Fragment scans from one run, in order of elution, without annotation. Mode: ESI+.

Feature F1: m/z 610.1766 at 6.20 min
149.043[15]
167.054[3]
221.081[27]
225.040[2]
239.092[12]
266.996[5]
281.048[13]
285.006[26]
299.058[16]
344.972[5]
355.065[100]
400.979[10]
415.032[9]
418.991[5]

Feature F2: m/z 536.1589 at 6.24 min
113.058[5]
147.063[7]
149.043[61]
167.053[10]
221.082[14]
223.061[12]
225.040[3]
281.047[92]
299.058[100]
326.961[7]
341.013[12]
344.972[23]
359.023[16]
415.031[48]

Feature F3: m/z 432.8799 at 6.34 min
208.929[6]
210.915[9]
212.942[2]
275.268[1]
318.916[13]
319.965[2]
320.924[100]
322.914[75]
377.229[1]
415.246[9]
416.274[1]

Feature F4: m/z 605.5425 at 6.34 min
95.084[57]
97.100[30]
107.084[8]
109.100[46]
111.116[17]
121.100[22]
123.115[20]
135.115[18]
137.130[10]
149.131[12]
247.239[10]
265.249[24]
267.266[8]
605.542[100]

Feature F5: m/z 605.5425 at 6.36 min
265.274[26]
267.237[8]
505.357[6]
531.565[10]
545.199[11]
547.396[29]
560.717[9]
563.581[7]
565.418[7]
574.328[6]
586.932[22]
587.671[18]
588.382[33]
605.534[100]

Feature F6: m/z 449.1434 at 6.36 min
109.074[2]
147.115[9]
163.013[5]
175.012[2]
189.162[1]
260.989[35]
318.853[2]
320.850[2]
337.019[100]
369.737[1]
393.081[73]
409.781[1]
438.430[1]
449.143[11]

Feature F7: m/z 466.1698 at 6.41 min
108.919[2]
113.058[7]
131.068[2]
144.979[2]
337.018[21]
369.107[2]
393.081[100]
449.143[10]

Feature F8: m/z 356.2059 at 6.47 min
127.085[25]
152.105[33]
154.095[5]
168.074[12]
204.051[11]
206.162[6]
211.094[2]
238.152[8]
250.152[65]
267.964[3]
286.128[100]
316.854[9]
326.849[2]
356.208[17]

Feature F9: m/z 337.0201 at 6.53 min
111.019[11]
163.042[25]
235.219[9]
239.095[9]
259.016[9]
267.211[8]
277.052[27]
279.196[17]
292.969[9]
295.139[21]
301.183[25]
314.868[12]
319.139[100]
320.169[18]

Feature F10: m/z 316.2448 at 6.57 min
85.083[9]
155.150[7]
242.143[1]
257.120[100]
258.007[1]
273.084[1]
298.257[10]
299.246[5]
300.151[1]

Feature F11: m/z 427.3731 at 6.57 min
101.059[56]
111.043[100]
120.007[2]
129.053[67]
136.060[3]
147.063[5]
207.968[2]
213.233[2]
269.208[6]
316.244[3]
337.008[3]
369.083[3]
380.279[3]
421.994[2]

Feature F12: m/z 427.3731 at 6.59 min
111.091[3]
128.989[12]
141.136[3]
251.264[2]
269.136[100]
287.167[27]
315.171[1]
357.000[1]
358.115[1]
367.111[2]
374.321[2]
392.300[1]
409.193[4]
410.321[3]

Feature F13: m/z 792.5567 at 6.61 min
435.146[7]
436.364[6]
605.668[16]
606.584[35]
607.676[100]
683.196[7]
694.821[9]
705.632[24]
707.235[12]
729.340[16]
744.998[7]
749.212[7]
774.565[26]
784.551[8]

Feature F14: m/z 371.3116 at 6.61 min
101.059[22]
111.043[52]
116.967[18]
129.053[48]
147.063[12]
149.043[8]
195.034[100]
266.996[7]
268.260[41]
268.946[7]
285.006[30]
310.993[10]
355.065[24]
361.959[9]

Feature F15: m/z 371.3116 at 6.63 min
111.077[4]
129.012[22]
147.056[18]
241.095[28]
259.158[100]
268.270[18]
282.110[3]
283.004[3]
310.996[5]
329.175[5]
353.144[12]
354.324[6]
355.100[77]
356.050[3]

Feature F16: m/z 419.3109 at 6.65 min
127.043[62]
148.946[24]
275.076[100]
293.178[59]
334.153[5]
358.926[9]
361.206[8]
374.460[5]
378.267[3]
384.449[6]
387.252[5]
392.252[4]
401.152[23]
402.140[19]

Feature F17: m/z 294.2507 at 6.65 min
113.069[4]
142.096[11]
154.095[100]
195.146[44]
212.173[2]
224.173[39]
227.921[2]
229.919[1]
277.074[5]
294.250[95]

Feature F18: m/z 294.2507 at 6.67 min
142.053[3]
151.139[1]
154.034[22]
195.160[9]
224.190[100]
234.213[3]
234.996[3]
249.982[2]
251.273[1]
252.132[4]
257.112[1]
276.174[23]
277.165[10]

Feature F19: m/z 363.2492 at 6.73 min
99.129[33]
149.042[18]
225.039[2]
247.026[100]
265.245[23]
275.289[2]
303.158[6]
304.103[3]
305.120[2]
317.206[6]
319.117[2]
336.950[3]
345.177[23]
345.914[7]

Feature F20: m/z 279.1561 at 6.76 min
147.179[4]
148.979[21]
161.136[5]
167.101[14]
177.140[3]
204.997[100]
219.103[6]
223.177[7]
233.170[8]
235.059[8]
238.014[3]
243.181[8]
251.154[4]
261.125[39]

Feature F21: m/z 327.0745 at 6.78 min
89.038[3]
133.104[4]
175.007[13]
177.057[2]
225.137[3]
250.940[100]
253.172[3]
267.009[11]
282.980[3]
291.113[3]
300.836[2]
309.292[26]
310.278[4]
318.197[3]

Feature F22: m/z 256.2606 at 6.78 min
102.090[2]
116.106[1]
130.121[1]
179.005[1]
183.033[2]
201.044[21]
229.920[1]
256.260[100]

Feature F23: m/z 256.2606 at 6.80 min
195.968[15]
196.916[7]
198.111[13]
199.152[9]
200.194[6]
203.207[7]
210.034[7]
211.103[10]
213.997[8]
214.866[20]
220.227[29]
238.177[96]
239.112[100]
239.890[53]

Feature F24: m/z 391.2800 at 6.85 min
113.101[30]
148.992[79]
149.836[1]
167.013[19]
261.112[26]
277.236[1]
279.113[100]
279.736[2]
373.168[5]
374.153[3]

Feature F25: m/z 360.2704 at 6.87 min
85.032[22]
145.070[32]
181.202[26]
256.180[7]
274.957[7]
283.227[68]
297.170[18]
300.034[13]
301.133[100]
302.151[9]
318.687[24]
342.097[40]
343.133[52]
345.858[9]

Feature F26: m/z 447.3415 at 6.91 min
141.133[63]
289.195[58]
307.233[44]
326.924[7]
362.032[7]
385.196[7]
387.077[22]
389.183[13]
402.462[16]
403.176[8]
411.288[25]
429.390[50]
430.111[32]
431.171[100]

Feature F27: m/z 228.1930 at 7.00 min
95.123[2]
111.043[2]
129.095[1]
151.173[4]
154.986[3]
157.011[1]
175.149[32]
193.175[77]
196.201[2]
210.221[18]
211.176[100]

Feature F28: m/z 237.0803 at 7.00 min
105.032[2]
115.053[1]
116.967[91]
117.069[2]
131.047[2]
134.977[12]
152.987[3]
159.042[3]
191.083[17]
193.098[2]
195.033[100]
209.093[13]
219.077[5]
227.922[4]

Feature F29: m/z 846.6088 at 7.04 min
562.287[11]
564.259[27]
605.638[7]
639.667[4]
660.967[15]
661.655[100]
662.478[4]
748.634[4]
756.318[3]
759.630[19]
767.628[4]
788.599[4]
828.759[6]
829.502[4]

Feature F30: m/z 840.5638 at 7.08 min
108.055[5]
120.964[9]
175.866[5]
207.995[100]
237.805[5]
267.303[4]
365.432[5]
388.111[6]
519.079[6]
633.571[25]
655.554[23]
753.456[9]
824.182[5]

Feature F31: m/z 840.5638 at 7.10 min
207.910[12]
557.401[4]
633.696[10]
655.653[100]
656.382[3]
742.694[11]
753.569[15]
778.249[4]
796.257[4]
797.116[3]
822.169[9]
823.037[5]
831.173[4]
840.553[6]

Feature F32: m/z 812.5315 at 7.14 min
207.964[99]
454.244[6]
528.402[5]
549.231[3]
605.561[90]
627.577[73]
645.579[10]
696.443[3]
714.713[64]
724.969[10]
725.601[100]
750.220[3]
794.023[7]
803.445[4]

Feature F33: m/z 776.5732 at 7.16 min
444.216[4]
549.419[3]
589.724[4]
591.629[100]
607.066[4]
618.296[3]
635.538[3]
653.449[4]
665.334[4]
689.480[6]
715.927[3]
758.185[3]
758.901[5]
759.730[13]

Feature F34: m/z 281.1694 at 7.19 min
95.084[1]
104.991[3]
105.032[19]
109.100[2]
123.115[1]
147.078[1]
161.057[1]
169.044[1]
182.116[1]
245.093[1]
263.105[2]
263.196[2]
265.017[1]
281.168[100]

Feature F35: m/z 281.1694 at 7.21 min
105.039[9]
161.081[8]
167.149[7]
171.064[9]
205.174[6]
207.140[10]
221.154[10]
223.042[13]
235.164[15]
238.877[16]
245.200[17]
249.093[8]
253.204[14]
263.230[100]

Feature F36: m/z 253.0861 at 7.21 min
95.084[15]
105.032[46]
108.925[43]
109.100[13]
116.967[36]
123.115[12]
132.961[8]
133.064[8]
138.991[11]
168.982[25]
207.077[8]
211.911[10]
229.920[100]
239.916[31]

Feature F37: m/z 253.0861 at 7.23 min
105.089[2]
149.150[3]
151.145[7]
169.062[3]
175.089[2]
193.106[17]
195.081[34]
197.156[6]
207.164[8]
209.169[4]
211.073[26]
217.191[14]
235.174[100]
236.164[5]

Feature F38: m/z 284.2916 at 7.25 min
186.950[4]
205.259[4]
207.100[5]
209.174[4]
229.244[7]
238.182[7]
239.137[11]
242.921[6]
248.285[11]
249.239[8]
252.240[7]
266.221[68]
267.111[100]
269.799[5]

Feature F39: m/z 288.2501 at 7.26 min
106.085[100]
177.065[5]
178.069[17]
227.198[36]
265.938[2]
270.239[4]
288.250[28]

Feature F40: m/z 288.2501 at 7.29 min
88.108[8]
106.002[100]
178.096[6]
211.112[2]
213.195[2]
214.947[2]
227.141[31]
230.035[3]
231.996[2]
243.905[4]
248.109[2]
252.118[3]
270.218[27]
271.111[24]

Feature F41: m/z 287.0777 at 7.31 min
177.091[100]
183.171[5]
225.114[13]
227.121[14]
229.185[4]
233.198[6]
241.173[10]
243.173[18]
251.225[3]
255.104[14]
257.111[4]
259.221[12]
269.234[64]
270.261[21]

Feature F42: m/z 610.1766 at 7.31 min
149.043[16]
167.052[3]
221.081[29]
239.092[11]
266.995[5]
281.047[18]
285.006[25]
299.058[16]
344.971[4]
355.065[100]
400.980[10]
415.032[8]
418.988[6]
489.049[3]

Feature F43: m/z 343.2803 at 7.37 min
98.983[26]
101.095[13]
105.032[52]
120.980[10]
124.998[15]
138.991[20]
143.008[73]
199.070[34]
240.229[100]
243.096[99]
265.939[11]
287.064[18]
320.851[40]
330.847[12]

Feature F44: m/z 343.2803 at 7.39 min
118.994[6]
142.930[5]
199.104[5]
223.013[3]
225.057[5]
231.097[16]
240.194[18]
243.037[100]
283.169[2]
287.142[5]
299.045[9]
301.074[2]
325.165[21]
326.317[3]

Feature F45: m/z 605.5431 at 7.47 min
93.069[8]
95.084[55]
97.100[33]
109.100[37]
111.115[18]
121.100[27]
123.115[19]
135.115[24]
137.130[10]
149.130[11]
247.238[10]
265.249[28]
267.265[9]
605.542[100]

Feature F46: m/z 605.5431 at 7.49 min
265.261[50]
267.324[42]
465.117[16]
493.201[20]
521.136[42]
531.536[19]
546.543[55]
547.379[48]
560.355[20]
562.978[18]
575.001[22]
586.880[28]
587.732[100]
588.347[62]

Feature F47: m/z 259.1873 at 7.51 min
129.045[22]
147.059[42]
181.208[10]
198.185[10]
199.219[9]
203.079[15]
213.116[26]
216.014[9]
217.150[13]
217.976[20]
227.174[23]
241.171[100]
242.128[37]
243.007[11]

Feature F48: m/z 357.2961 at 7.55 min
105.032[4]
115.037[30]
136.074[3]
227.922[12]
237.919[3]
267.964[32]
287.003[7]
297.134[4]
298.843[4]
315.144[4]
316.854[100]
317.858[3]
326.849[25]
357.291[3]

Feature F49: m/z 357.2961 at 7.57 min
113.082[8]
115.044[31]
132.977[17]
209.003[2]
227.127[14]
245.121[100]
269.240[3]
297.194[9]
298.698[3]
313.147[4]
315.319[2]
329.243[3]
339.156[15]
340.080[3]

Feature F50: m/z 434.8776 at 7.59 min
99.010[2]
208.951[6]
210.939[12]
320.904[32]
322.887[100]
324.838[40]
377.944[2]
379.166[2]
388.218[2]
389.353[2]
391.036[2]
392.981[2]
417.225[11]
418.195[3]

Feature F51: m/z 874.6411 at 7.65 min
590.230[10]
592.228[5]
633.740[3]
667.658[4]
688.754[4]
689.692[100]
776.497[4]
787.577[38]
788.540[11]
811.631[8]
814.631[4]
846.616[3]
856.425[7]
857.472[8]

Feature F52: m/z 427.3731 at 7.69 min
101.059[50]
111.043[100]
128.952[3]
129.053[64]
136.060[3]
147.063[6]
164.921[2]
269.206[6]
318.852[2]

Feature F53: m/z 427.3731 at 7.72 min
111.027[4]
129.002[16]
141.143[3]
269.181[100]
287.201[23]
315.330[1]
367.013[3]
382.718[1]
385.098[1]
409.369[3]
410.344[3]

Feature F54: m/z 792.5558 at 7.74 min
461.011[4]
605.752[22]
606.714[24]
607.621[100]
694.600[9]
705.493[14]
708.306[5]
733.456[4]
735.543[7]
746.524[5]
761.957[4]
763.348[5]
774.032[5]
775.468[5]

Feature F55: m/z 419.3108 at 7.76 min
85.113[6]
127.048[49]
149.047[10]
166.972[3]
275.091[100]
293.241[29]
297.186[3]
358.944[4]
359.813[5]
361.166[6]
377.217[4]
384.363[6]
401.184[16]
402.254[11]

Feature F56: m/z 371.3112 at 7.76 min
101.059[17]
111.043[42]
116.967[11]
129.053[41]
147.063[9]
149.043[7]
195.033[100]
268.260[34]
268.947[9]
269.126[15]
285.006[22]
310.991[8]
329.002[10]
355.065[28]

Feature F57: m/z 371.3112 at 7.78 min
128.992[22]
147.017[21]
195.039[3]
241.107[25]
259.162[100]
268.258[19]
269.146[4]
283.155[4]
311.122[4]
329.124[8]
353.144[12]
354.137[3]
355.084[88]
356.033[3]

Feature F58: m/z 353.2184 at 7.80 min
162.099[88]
233.153[1]
243.125[2]
244.083[23]
282.249[1]
283.232[2]
293.108[3]
294.289[1]
307.154[2]
309.110[2]
317.242[5]
322.302[6]
335.211[100]
336.281[2]

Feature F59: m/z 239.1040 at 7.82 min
89.064[4]
105.049[11]
133.040[15]
160.980[32]
169.129[4]
179.165[5]
183.068[7]
193.141[25]
197.092[5]
203.168[10]
211.250[5]
211.990[3]
221.040[100]
222.020[8]

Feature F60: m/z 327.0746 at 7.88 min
133.035[4]
175.002[8]
185.104[3]
205.090[3]
207.122[3]
239.211[2]
250.932[100]
253.202[5]
267.091[11]
268.132[3]
271.184[3]
285.064[3]
309.120[25]
310.156[7]

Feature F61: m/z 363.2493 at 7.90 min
99.102[34]
148.985[23]
197.094[2]
247.147[100]
265.111[18]
277.120[2]
279.046[3]
289.297[2]
302.990[9]
305.031[3]
327.069[2]
335.115[2]
345.079[22]
345.980[9]

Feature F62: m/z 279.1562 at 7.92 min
113.116[3]
149.031[21]
167.034[16]
191.162[4]
205.054[100]
209.145[6]
219.163[11]
233.164[3]
235.091[3]
237.170[6]
243.253[7]
251.064[9]
261.190[54]
262.194[6]

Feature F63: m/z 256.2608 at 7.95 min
137.103[7]
157.106[8]
196.205[6]
197.053[9]
203.209[15]
211.059[8]
214.005[15]
214.909[23]
220.233[21]
221.209[12]
228.090[5]
238.137[93]
239.094[100]
240.081[33]

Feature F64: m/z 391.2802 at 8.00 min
71.105[8]
113.111[25]
148.963[79]
167.046[19]
260.010[2]
261.073[22]
277.905[1]
279.101[100]
373.208[4]
374.155[1]

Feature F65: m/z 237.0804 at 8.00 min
116.967[58]
134.977[9]
152.987[2]
191.083[2]
195.034[100]
209.094[2]
219.078[2]
227.922[4]
237.079[10]

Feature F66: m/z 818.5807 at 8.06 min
421.261[5]
631.799[6]
633.621[100]
653.409[8]
671.322[9]
711.500[10]
729.438[16]
731.753[24]
765.540[5]
775.376[5]
782.742[15]
783.515[75]
800.676[22]
801.380[8]

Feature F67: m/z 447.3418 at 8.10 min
141.166[43]
289.155[100]
307.209[35]
373.272[10]
387.090[13]
388.214[10]
389.084[16]
391.158[7]
403.251[8]
406.280[7]
411.162[7]
429.190[49]
430.276[46]
431.131[48]

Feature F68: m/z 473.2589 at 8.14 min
388.044[35]
391.200[20]
400.709[21]
408.388[27]
410.163[36]
411.172[23]
412.975[63]
414.058[34]
415.031[37]
429.202[21]
431.872[34]
455.240[100]
456.293[48]
464.485[60]

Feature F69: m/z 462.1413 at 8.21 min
341.156[4]
376.949[6]
385.858[3]
399.283[5]
402.177[7]
404.273[6]
417.481[19]
420.980[3]
425.418[3]
434.164[3]
444.175[21]
445.194[100]
446.145[4]
453.745[8]

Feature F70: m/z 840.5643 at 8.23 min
207.943[10]
371.413[5]
633.695[10]
634.402[3]
655.685[100]
679.242[3]
742.724[6]
753.642[30]
755.346[4]
813.478[3]
822.636[8]
823.525[4]
831.580[4]
832.552[4]

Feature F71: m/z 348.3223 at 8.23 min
91.053[6]
110.970[1]
119.084[11]
136.060[7]
164.959[1]
198.936[1]
207.209[1]
209.804[1]
227.093[1]
228.230[2]
233.040[1]
256.260[9]
305.024[1]
348.321[100]

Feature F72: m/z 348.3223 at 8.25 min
136.115[22]
159.143[14]
229.099[14]
261.249[13]
262.240[16]
277.013[15]
290.006[36]
302.219[15]
304.100[16]
307.029[17]
313.272[21]
321.820[14]
330.190[80]
331.104[100]

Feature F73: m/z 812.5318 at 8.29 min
207.883[100]
441.450[4]
454.277[9]
530.237[3]
605.676[100]
627.657[79]
645.573[5]
714.664[64]
725.494[100]
727.879[3]
760.546[4]
776.480[3]
793.602[3]
795.427[3]

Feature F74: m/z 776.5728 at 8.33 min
401.275[3]
561.260[5]
591.628[100]
605.365[5]
646.953[3]
647.947[4]
691.726[12]
732.540[6]
733.754[5]
741.509[4]
744.707[3]
758.299[8]
759.407[4]
772.889[4]

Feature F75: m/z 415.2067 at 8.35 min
118.982[100]
127.030[6]
132.960[4]
227.040[4]
247.087[3]
277.103[10]
279.095[7]
295.078[36]
299.255[3]
331.033[2]
341.245[2]
355.940[2]
397.154[17]
398.213[5]

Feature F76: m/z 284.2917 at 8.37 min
207.097[7]
222.959[12]
224.134[18]
238.187[10]
239.152[18]
240.050[9]
241.249[13]
242.147[9]
248.027[22]
252.204[14]
256.169[19]
266.203[100]
267.110[63]
267.974[11]

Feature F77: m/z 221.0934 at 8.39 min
105.010[18]
110.951[5]
117.056[7]
143.073[5]
147.097[27]
160.952[19]
163.099[5]
165.102[35]
175.079[13]
176.097[14]
180.006[24]
193.173[13]
203.096[100]
203.973[6]

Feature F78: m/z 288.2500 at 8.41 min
106.085[100]
177.065[5]
178.069[13]
227.197[29]
265.938[2]
270.239[4]
288.248[45]

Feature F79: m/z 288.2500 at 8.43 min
100.075[1]
106.132[100]
156.023[2]
177.020[2]
178.011[7]
209.072[1]
227.135[44]
229.167[2]
230.262[1]
246.125[2]
247.042[3]
247.897[1]
270.236[25]
271.207[10]

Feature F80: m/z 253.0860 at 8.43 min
91.053[2]
95.085[2]
105.032[5]
108.925[7]
116.967[6]
121.063[9]
132.961[2]
133.063[100]
168.982[10]
193.001[2]
193.099[3]
229.921[26]
235.109[7]
239.916[8]

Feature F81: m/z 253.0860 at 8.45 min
123.129[5]
132.983[21]
137.127[5]
175.090[7]
179.126[5]
193.037[22]
195.098[40]
197.185[8]
210.955[44]
217.173[36]
221.132[5]
225.215[6]
235.117[100]
236.244[5]

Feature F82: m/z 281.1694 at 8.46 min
95.085[1]
104.991[2]
105.032[2]
109.100[1]
123.115[1]
147.042[2]
169.045[1]
193.063[1]
219.078[2]
245.094[3]
263.104[4]
263.196[2]
263.231[1]
281.169[100]

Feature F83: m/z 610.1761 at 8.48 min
149.043[16]
167.052[3]
221.081[33]
239.092[11]
266.995[5]
281.047[15]
285.006[22]
299.058[15]
344.971[4]
355.065[100]
359.021[1]
400.979[11]
415.031[7]
418.989[6]

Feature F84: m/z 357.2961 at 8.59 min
113.148[7]
115.042[33]
133.066[19]
227.094[16]
245.101[100]
273.140[2]
297.151[17]
313.003[2]
315.041[2]
315.976[4]
325.237[2]
339.094[13]
340.159[8]
348.807[3]

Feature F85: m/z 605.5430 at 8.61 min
95.084[57]
97.100[32]
107.084[6]
109.100[39]
111.116[18]
121.100[23]
123.115[19]
135.115[25]
137.131[9]
149.131[11]
247.239[9]
265.249[24]
267.264[9]
605.542[100]

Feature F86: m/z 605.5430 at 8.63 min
265.249[32]
267.261[7]
303.114[5]
413.269[8]
475.167[6]
505.136[7]
545.233[5]
547.254[14]
549.101[7]
569.554[7]
587.240[25]
588.293[14]
596.462[6]
605.541[100]

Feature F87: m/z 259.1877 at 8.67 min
99.093[6]
129.073[18]
145.090[4]
147.001[81]
171.119[6]
184.169[4]
185.003[4]
198.176[3]
199.117[16]
217.974[6]
233.022[4]
241.170[100]
242.222[39]
254.177[4]

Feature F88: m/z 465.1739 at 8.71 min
331.113[7]
353.073[2]
369.233[2]
377.139[3]
387.244[58]
388.034[3]
405.237[3]
407.093[2]
409.177[60]
421.110[2]
433.152[100]
433.835[2]
447.288[7]
448.214[11]

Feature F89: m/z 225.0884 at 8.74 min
95.022[3]
105.064[18]
139.106[6]
161.152[6]
165.135[11]
167.151[5]
171.206[3]
179.153[9]
183.182[4]
189.135[38]
193.082[7]
197.105[46]
207.256[100]
209.031[7]

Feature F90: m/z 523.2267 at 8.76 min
395.157[4]
403.249[7]
438.918[4]
449.008[4]
460.460[6]
463.126[17]
465.254[27]
479.194[8]
481.012[5]
488.084[8]
505.085[100]
505.996[31]
514.761[9]
515.422[7]

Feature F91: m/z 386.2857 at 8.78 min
145.113[15]
165.055[14]
183.198[27]
207.180[11]
269.196[12]
297.278[23]
323.086[12]
326.230[13]
327.199[39]
336.101[14]
342.286[17]
358.942[12]
368.266[100]
369.198[70]

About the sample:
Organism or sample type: Homo sapiens
Mass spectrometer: LTQ Orbitrap Velos
Sample: method: lipidomics LC-MS/MS, positive mode, C18 column, LTQ Orbitrap Velos; material: cultured lung cells, lipid extract; extract: MPLEx chloroform/methanol, organic phase (lipids); strain: Calu-3; time: 0 h; treatment: pandemic H1N1 influenza virus (Cal04)
Data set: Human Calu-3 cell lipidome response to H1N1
